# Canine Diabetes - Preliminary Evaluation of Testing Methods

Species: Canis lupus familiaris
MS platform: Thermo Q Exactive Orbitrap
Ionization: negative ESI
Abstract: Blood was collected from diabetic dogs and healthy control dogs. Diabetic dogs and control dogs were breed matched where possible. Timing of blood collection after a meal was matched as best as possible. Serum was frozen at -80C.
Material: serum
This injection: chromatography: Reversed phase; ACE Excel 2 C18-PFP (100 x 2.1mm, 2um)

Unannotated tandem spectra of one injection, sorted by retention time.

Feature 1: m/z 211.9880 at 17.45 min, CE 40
71.6095 999
88.4789 883

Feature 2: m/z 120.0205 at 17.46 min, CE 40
74.9692 276
92.0849 188
93.0205 999
111.1505 149

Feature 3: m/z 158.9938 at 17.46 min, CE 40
52.7950 734
56.0618 722
60.3615 722
89.3400 717
92.0836 999
111.1344 771
122.6280 776
157.3704 822

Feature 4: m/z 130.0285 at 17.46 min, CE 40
50.5137 783
52.7827 802
81.4707 743
85.3734 802
85.8020 957
88.2293 788
90.2103 838
110.3269 999
114.1656 959

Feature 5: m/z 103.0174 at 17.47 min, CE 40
50.0029 339
51.6254 133
59.0947 151
71.7470 132
76.0061 550
103.0176 999

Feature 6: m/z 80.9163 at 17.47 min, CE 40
56.9858 8
80.9164 999

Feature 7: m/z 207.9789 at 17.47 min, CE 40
59.5602 846
61.9531 765
74.0901 890
80.2093 755
151.6067 999
166.0084 881

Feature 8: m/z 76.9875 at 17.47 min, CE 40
59.9846 999

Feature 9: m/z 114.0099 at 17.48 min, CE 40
51.2086 58
56.9101 61
59.5743 59
69.1927 65
82.8410 54
114.0102 999

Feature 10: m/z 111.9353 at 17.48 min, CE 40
53.0093 999
73.7998 882
76.9497 826

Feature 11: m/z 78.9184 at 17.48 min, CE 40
64.0061 128
78.9185 999

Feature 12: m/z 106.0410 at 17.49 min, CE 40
55.1455 783
55.3188 764
55.7114 687
56.8687 818
58.1661 999
83.1758 823
92.0852 830
100.0183 833
106.0408 791

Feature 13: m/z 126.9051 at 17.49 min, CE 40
113.7872 118
117.4277 131
119.5868 119
126.9054 999

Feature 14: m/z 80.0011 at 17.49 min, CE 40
64.0061 164
80.0012 999

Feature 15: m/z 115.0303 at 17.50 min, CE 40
72.0436 431
89.0142 999
115.0303 554

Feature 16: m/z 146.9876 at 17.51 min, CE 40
52.2198 690
58.7398 689
71.9913 812
71.9948 717
86.6199 750
92.0831 999
121.8146 838
